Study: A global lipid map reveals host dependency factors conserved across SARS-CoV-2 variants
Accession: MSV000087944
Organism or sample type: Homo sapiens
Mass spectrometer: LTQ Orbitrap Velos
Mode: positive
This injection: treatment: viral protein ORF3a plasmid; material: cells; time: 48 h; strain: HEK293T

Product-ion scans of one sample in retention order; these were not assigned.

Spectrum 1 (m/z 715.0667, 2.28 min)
mz,intensity
290.934,100
655.195,70
547.361,50
696.312,44
309.984,43
512.112,43
697.404,37
671.533,35
456.271,32
656.962,31
556.462,31
222.116,28
454.486,26
211.098,26
159.003,22
627.447,21
672.881,19
661.496,16
575.182,14
598.253,14
459.018,13
177.181,10
428.210,10
591.322,10
345.120,10
612.196,7
229.942,5
590.156,5

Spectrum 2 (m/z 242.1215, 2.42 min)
mz,intensity
224.218,100
225.228,91
96.042,11
180.197,9
205.206,5
201.224,4
156.099,3
210.098,3

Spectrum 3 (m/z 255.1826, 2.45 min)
mz,intensity
237.217,100
195.181,92
187.059,45
219.086,32
209.211,31
237.913,19
181.054,16
170.194,15
199.071,12
173.009,11
109.042,9
177.121,8
155.189,7
113.064,7
123.021,7
71.019,6
153.105,5
220.144,5
227.178,5
157.014,5
105.042,4
139.013,4
175.101,3
95.074,3
114.083,2

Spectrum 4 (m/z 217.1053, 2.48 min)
mz,intensity
199.207,100
173.057,77
155.091,35
111.057,12
156.086,12
129.091,10
102.123,5
157.142,3
87.109,3
189.138,3

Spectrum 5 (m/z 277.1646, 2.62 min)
mz,intensity
203.098,100
215.866,88
219.191,78
138.980,63
161.204,60
157.138,48
198.147,44
195.143,31
211.121,25
259.091,24
221.245,22
231.195,20
217.121,16
123.157,16
111.145,15
206.988,14
245.057,13
241.192,11
199.041,11
153.119,7
129.014,7
250.154,6
163.115,3

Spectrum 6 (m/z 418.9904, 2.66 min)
mz,intensity
186.996,100
104.993,84
172.980,22
90.977,6
254.983,5
269.000,4

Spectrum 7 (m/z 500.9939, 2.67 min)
mz,intensity
186.996,100
268.999,37
104.993,34
254.984,18
172.980,12

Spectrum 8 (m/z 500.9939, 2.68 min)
mz,intensity
419.000,100
432.973,61
350.888,13
418.347,10
268.953,7
336.937,7
417.163,3
254.987,3

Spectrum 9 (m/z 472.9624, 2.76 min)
mz,intensity
172.980,100
186.996,100
104.993,60
254.984,56
240.967,34
90.977,15
268.999,14
226.987,9
158.964,7
189.090,4
401.889,3
91.911,3
107.974,3
426.812,3
397.971,3
211.945,3
151.929,3
103.049,3

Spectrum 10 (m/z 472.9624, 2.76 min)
mz,intensity
404.931,100
390.954,48
323.067,12
336.823,9
254.907,5
390.094,4
241.057,3
454.417,3
411.260,2

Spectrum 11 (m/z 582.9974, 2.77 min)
mz,intensity
186.996,100
268.999,63
104.993,26
254.984,22
128.955,10
172.981,9
124.038,4
424.731,4
369.777,4
380.733,4
243.948,4
127.067,4
236.859,4
152.162,4
323.850,4

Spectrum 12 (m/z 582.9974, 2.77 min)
mz,intensity
500.967,100
514.942,48
433.007,35
419.043,34
499.775,7
269.064,4
255.105,4
297.120,3
523.199,3
501.795,3
498.387,3
447.010,2
522.405,2
360.280,2
560.789,2

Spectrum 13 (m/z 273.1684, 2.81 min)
mz,intensity
255.223,100
241.157,53
215.121,26
256.193,21
131.018,20
213.075,19
145.042,18
182.109,14
231.994,10
105.048,9
228.277,9
202.912,8
238.139,7
85.075,6
235.222,4
153.105,4
245.176,3

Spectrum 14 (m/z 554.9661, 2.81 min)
mz,intensity
487.055,100
405.047,74
473.088,56
418.958,48
537.543,30
543.703,23
391.076,18
513.867,17
472.334,17
495.453,14
471.212,13
358.429,12
486.045,11
481.101,10
523.010,9
511.301,8
506.178,8
352.292,8
255.010,7
383.353,5
546.641,5
470.490,4
473.902,4
308.093,4
353.345,4
475.249,4
536.699,4
509.376,4

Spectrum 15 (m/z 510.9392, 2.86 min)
mz,intensity
442.912,100
360.959,86
428.897,63
467.037,51
492.225,39
374.942,38
493.392,29
228.220,18
453.453,16
427.973,16
450.226,16
474.703,15
390.424,15
278.946,13
451.331,12
494.306,11
480.907,11
475.510,10
242.167,10
425.006,9
423.248,9
473.060,9
292.939,9
345.972,8
283.223,8
486.936,8
457.307,7
211.025,7

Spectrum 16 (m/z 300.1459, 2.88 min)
mz,intensity
283.233,100
268.283,57
198.222,21
155.146,16
269.318,14
169.083,13
81.108,11
248.087,11
157.038,11
257.069,10
281.297,10
267.216,10
180.196,8
271.156,8
242.212,8
193.248,8
226.102,5
265.056,5
256.172,4
102.999,4

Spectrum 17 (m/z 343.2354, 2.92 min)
mz,intensity
201.153,100
282.242,30
199.170,16
116.040,4
325.379,2
197.160,2

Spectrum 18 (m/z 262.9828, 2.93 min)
mz,intensity
245.279,100
105.089,31
194.118,27
203.212,26
81.107,14
169.147,12
226.278,11
227.228,6
217.164,6
181.079,5
163.144,5
179.079,3
123.155,3
145.028,3

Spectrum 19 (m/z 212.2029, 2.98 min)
mz,intensity
142.129,100
179.196,51
141.184,25
170.991,23
136.177,22
135.106,16
178.136,11
155.125,10
166.216,7
123.163,7
140.157,7
177.162,5
98.110,4
150.169,4
130.089,2

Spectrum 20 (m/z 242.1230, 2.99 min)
mz,intensity
224.159,100
225.118,50
156.202,49
206.262,39
107.117,20
205.200,17
100.073,9
88.071,7
123.142,4
168.204,3

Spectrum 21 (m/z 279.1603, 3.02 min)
mz,intensity
279.159,100
220.973,79
215.912,30
264.042,30

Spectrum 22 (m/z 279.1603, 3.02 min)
mz,intensity
261.285,100
204.997,86
149.132,30
221.060,28
251.299,17
197.104,10
129.162,7
151.150,7
233.260,7
159.097,7
177.216,6
193.172,6
99.039,6
223.140,5
167.133,5
210.149,5
235.099,5
222.028,4
163.055,3

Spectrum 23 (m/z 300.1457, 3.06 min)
mz,intensity
268.240,100
283.306,86
254.291,72
282.096,34
292.179,15
265.266,14
144.971,13
255.299,12
240.980,11
235.896,11
281.228,9
272.195,8
238.152,8
127.146,7
153.103,5
232.279,5
250.247,5
182.142,5
74.970,4
109.095,4
226.228,4
128.107,3
199.129,3
210.168,3
224.166,3
83.972,2

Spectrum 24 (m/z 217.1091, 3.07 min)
mz,intensity
173.148,100
155.119,50
199.143,31
129.015,5
145.154,4
181.186,4
130.079,3

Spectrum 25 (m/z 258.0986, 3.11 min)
mz,intensity
258.097,100
251.095,2
133.081,2
154.865,2
137.181,2
117.972,2
226.025,2
186.173,2
91.913,1
105.991,1

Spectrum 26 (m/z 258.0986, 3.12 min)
mz,intensity
142.062,100
200.138,80
230.289,54
202.115,41
230.908,10

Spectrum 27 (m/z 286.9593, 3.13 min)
mz,intensity
269.280,100
256.288,68
177.137,55
217.092,35
160.210,32
205.089,30
98.874,25
243.257,18
159.197,17
237.918,15
189.123,14
225.078,11
161.159,6
128.883,3

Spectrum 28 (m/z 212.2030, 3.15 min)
mz,intensity
194.228,100
72.046,74
180.166,66
84.065,60
148.129,39
130.084,33
166.035,23
184.148,16
170.975,14

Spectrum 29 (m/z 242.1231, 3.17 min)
mz,intensity
225.257,100
224.203,45
185.042,14
210.065,11
142.167,11
112.040,8
189.070,4
98.070,2
105.956,2

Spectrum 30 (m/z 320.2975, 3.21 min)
mz,intensity
228.241,100
235.181,55
302.245,35
152.012,24
285.063,20
291.221,19
288.265,17
136.038,16
185.019,14
217.907,14
263.158,12
229.015,12
249.219,12
238.957,10
274.231,10
128.925,9
149.016,9
259.260,9
278.784,8
303.205,7
252.262,6
194.081,5
115.128,2

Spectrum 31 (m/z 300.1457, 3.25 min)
mz,intensity
254.319,100
283.262,44
268.328,24
192.172,10
135.104,9
244.235,8
180.197,7
111.091,7
141.084,6
214.997,3
181.050,3
225.238,3
198.138,3

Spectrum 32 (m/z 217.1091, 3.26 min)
mz,intensity
173.083,100
155.170,87
199.125,57
158.078,12
200.116,10
101.140,5
129.916,3
85.036,2

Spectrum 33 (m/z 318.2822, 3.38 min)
mz,intensity
257.299,100
300.337,99
208.128,22
221.197,20
215.095,15
236.909,13
301.209,12
283.264,11
224.210,7
95.022,7
278.015,6
212.131,6
282.307,6
276.245,6
260.264,5
140.179,4
119.066,3
290.226,3
274.256,3

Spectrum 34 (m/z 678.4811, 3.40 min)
mz,intensity
661.516,100
660.604,20
535.385,13
335.232,6
555.189,4
184.079,4
596.202,3
655.987,3
297.258,3
636.305,2
265.256,2
291.349,2
634.099,2

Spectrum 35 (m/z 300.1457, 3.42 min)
mz,intensity
283.139,100
282.294,95
268.242,77
254.178,64
240.223,52
255.199,44
258.201,35
241.208,17
145.093,17
225.179,12
100.066,11
199.225,7
198.234,7
101.917,4
74.084,3
241.962,2

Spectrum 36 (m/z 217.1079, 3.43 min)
mz,intensity
173.217,100
155.125,84
199.210,42
111.010,28
158.138,11
161.160,10
175.983,9
129.108,8
97.066,6
128.133,5
135.118,4

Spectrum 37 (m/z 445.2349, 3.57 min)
mz,intensity
429.135,100
363.188,36
384.392,19
427.936,17
436.798,13
387.258,13
341.145,9
385.721,7
241.038,7
133.177,6
410.417,5
330.898,5
339.080,5
367.226,5
253.170,4
201.197,4
164.872,3
237.238,3
411.277,3
155.169,3
199.173,3
361.369,3
195.015,2
432.103,2

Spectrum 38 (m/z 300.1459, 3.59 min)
mz,intensity
283.222,100
282.237,49
268.316,46
238.264,31
210.254,26
254.295,25
143.054,16
252.139,14
241.941,13
211.096,11
281.344,10
255.307,10
241.041,9
181.183,6
212.840,5
216.187,5
264.212,5
80.924,5
109.041,2
197.189,2

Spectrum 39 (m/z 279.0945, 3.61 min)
mz,intensity
195.100,100
177.080,63
132.887,61
205.118,54
89.118,43
173.181,41
151.080,31
261.156,31
149.041,30
243.288,24
221.141,20
85.079,14
123.090,13
235.157,11
223.162,10
219.185,9
217.151,9
196.998,7
209.183,7
121.085,7
233.138,7
163.202,7
137.110,6
94.113,4
125.124,3
95.085,3
175.114,3
179.089,2

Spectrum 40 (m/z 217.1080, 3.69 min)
mz,intensity
155.180,100
173.170,81
199.117,69
111.077,12
158.031,10
143.088,9
89.120,7
147.111,6
121.163,6
201.249,4
133.026,3

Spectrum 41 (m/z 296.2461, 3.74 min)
mz,intensity
279.194,100
278.346,26
236.061,14
224.278,7
233.064,6
268.008,6
260.200,5
123.136,5
261.186,5
173.140,4
163.092,4
186.100,4
265.712,4
250.312,3
182.213,3
251.238,3
252.101,3
193.080,3
178.022,2
218.160,2
223.097,2

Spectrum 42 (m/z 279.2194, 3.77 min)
mz,intensity
195.123,100
173.093,45
89.041,38
133.055,30
177.130,24
205.142,9
261.277,8
235.261,8
217.205,7
85.089,6
107.120,5
191.116,5
129.132,5
149.085,5

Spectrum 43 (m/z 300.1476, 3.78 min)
mz,intensity
282.257,100
268.296,96
283.300,39
236.187,14
226.208,13
238.266,13
269.334,10
231.133,10
124.065,9
241.838,8
215.093,5
95.046,5
137.138,4
225.288,4
271.304,4

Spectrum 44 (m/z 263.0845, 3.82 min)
mz,intensity
239.897,100
245.289,94
151.094,47
132.156,40
245.928,26
188.947,25
220.212,25
131.156,24
165.204,23
192.248,22
178.114,22
190.970,21
234.052,15
83.106,14
185.102,10
233.290,8
129.109,6
121.116,4

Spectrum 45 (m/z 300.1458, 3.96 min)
mz,intensity
268.335,100
282.330,84
225.140,66
269.310,51
292.266,30
240.080,21
233.232,12
175.137,11
253.206,10
284.779,6
243.993,6
189.184,5

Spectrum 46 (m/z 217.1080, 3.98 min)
mz,intensity
155.115,100
199.153,91
173.081,58
158.077,21
128.891,16
104.982,9
83.100,3
89.033,2

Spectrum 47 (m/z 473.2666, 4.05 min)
mz,intensity
415.140,100
391.254,65
413.230,48
388.141,37
438.521,35
367.255,30
437.284,30
456.154,29
455.298,28
397.349,21
441.378,21
255.177,20
431.087,15
428.988,14
245.184,14
390.051,14
329.261,11
273.172,10
253.141,9
225.089,8
357.346,8
125.170,7
315.192,7
341.176,5
256.161,4

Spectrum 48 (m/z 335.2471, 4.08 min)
mz,intensity
238.217,100
274.194,87
335.250,15
299.273,9
254.217,4
201.762,3
297.922,3
299.150,3
299.114,2
236.949,2
122.146,2
100.025,2
325.768,2
307.912,2

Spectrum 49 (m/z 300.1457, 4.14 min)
mz,intensity
283.308,100
282.271,100
139.159,29
239.288,27
265.285,22
214.138,17
254.147,17
199.249,13
109.047,13
225.045,12
228.128,12
262.221,9
101.140,8
264.248,8
111.152,8
238.292,7
151.133,6
123.109,5
112.086,4
170.169,4

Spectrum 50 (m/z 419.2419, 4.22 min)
mz,intensity
401.369,100
359.240,72
375.136,65
293.222,46
275.204,31
337.125,27
149.009,21
179.171,21
271.233,18
167.119,17
383.279,17
301.184,14
350.987,12
402.206,11
333.103,11
298.870,9
363.350,8
211.157,8
213.029,8
221.107,8
254.920,8
387.465,7
159.116,7
303.042,7
111.129,6
305.189,6
71.074,5
375.857,5

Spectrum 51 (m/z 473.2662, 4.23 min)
mz,intensity
415.172,100
455.479,50
287.199,50
456.226,45
429.422,27
465.222,25
357.425,23
331.201,21
411.442,20
410.418,19
268.888,18
102.072,18
387.923,14
413.278,13
261.191,13
235.110,12
391.045,11
211.018,9
358.213,7
387.224,7
170.106,4
345.250,3
436.901,3
275.158,3
